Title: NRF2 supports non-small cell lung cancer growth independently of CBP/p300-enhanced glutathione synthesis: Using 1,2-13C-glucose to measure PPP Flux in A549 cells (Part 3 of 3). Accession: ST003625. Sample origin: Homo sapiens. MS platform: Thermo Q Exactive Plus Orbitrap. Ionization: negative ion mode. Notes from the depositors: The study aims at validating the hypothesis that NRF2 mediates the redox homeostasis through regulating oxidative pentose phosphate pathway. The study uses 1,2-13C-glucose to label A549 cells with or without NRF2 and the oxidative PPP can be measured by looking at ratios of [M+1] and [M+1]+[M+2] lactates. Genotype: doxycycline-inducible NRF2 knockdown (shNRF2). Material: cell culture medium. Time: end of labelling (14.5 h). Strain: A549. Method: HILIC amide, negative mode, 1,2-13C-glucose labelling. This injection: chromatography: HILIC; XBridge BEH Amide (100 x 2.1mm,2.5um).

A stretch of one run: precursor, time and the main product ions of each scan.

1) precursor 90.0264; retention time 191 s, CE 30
68.664[477]
76.971[520]
88.313[501]
90.027[10000]

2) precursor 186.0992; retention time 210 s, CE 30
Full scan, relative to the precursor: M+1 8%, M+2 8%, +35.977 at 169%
60.019[5361]
61.025[10000]
72.019[1696]
73.025[2644]
91.036[1744]
92.042[1396]
105.048[1193]
124.065[2059]
124.075[1044]
125.096[924]

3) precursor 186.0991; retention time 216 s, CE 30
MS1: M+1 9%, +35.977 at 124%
60.019[4937]
61.025[10000]
72.019[2253]
73.025[2664]
91.036[1597]
92.042[1136]
93.048[898]
105.048[1125]
117.048[942]
124.065[2378]

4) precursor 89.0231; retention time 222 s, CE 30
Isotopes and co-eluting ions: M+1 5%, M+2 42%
59.013[657]
61.065[222]
71.013[230]
89.023[10000]

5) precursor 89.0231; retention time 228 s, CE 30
59.013[795]
71.013[423]
79.114[250]
89.023[10000]

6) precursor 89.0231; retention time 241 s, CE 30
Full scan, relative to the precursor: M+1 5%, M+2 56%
52.902[328]
59.013[764]
71.013[517]
89.023[10000]

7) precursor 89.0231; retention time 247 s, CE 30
57.953[338]
59.012[1011]
71.013[610]
89.023[10000]

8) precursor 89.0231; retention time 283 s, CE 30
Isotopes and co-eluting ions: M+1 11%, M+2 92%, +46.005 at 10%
55.082[443]
59.013[900]
60.992[2406]
74.883[510]
84.017[468]
89.023[10000]

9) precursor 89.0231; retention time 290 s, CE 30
59.013[1692]
60.992[2605]
89.023[10000]

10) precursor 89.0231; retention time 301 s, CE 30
59.013[1101]
60.992[771]
79.041[533]
89.023[10000]

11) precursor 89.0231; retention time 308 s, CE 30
59.013[1116]
60.992[1375]
66.010[608]
89.023[10000]

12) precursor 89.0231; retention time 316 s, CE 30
59.013[1914]
60.992[724]
65.923[618]
70.018[771]
82.984[756]
89.023[10000]

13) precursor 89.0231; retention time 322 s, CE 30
57.880[511]
59.012[1118]
60.992[919]
79.603[622]
89.023[10000]

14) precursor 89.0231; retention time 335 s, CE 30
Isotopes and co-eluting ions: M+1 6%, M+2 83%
59.012[1392]
59.018[723]
60.992[1273]
71.013[652]
86.101[715]
89.023[10000]

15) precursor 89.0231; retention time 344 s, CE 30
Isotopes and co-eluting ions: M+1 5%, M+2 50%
50.837[690]
59.013[1292]
60.992[1212]
74.200[554]
89.023[10000]

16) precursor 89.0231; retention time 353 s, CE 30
59.012[1011]
60.992[1165]
89.023[10000]

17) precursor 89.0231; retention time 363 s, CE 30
59.013[1686]
60.992[1025]
89.023[10000]

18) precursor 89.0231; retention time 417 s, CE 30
59.013[1395]
89.023[10000]

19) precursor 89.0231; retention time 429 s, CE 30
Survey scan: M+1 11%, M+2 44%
59.013[1116]
61.659[693]
75.050[790]
89.023[10000]

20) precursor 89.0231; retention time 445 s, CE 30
54.047[689]
59.013[2084]
60.992[845]
89.023[10000]
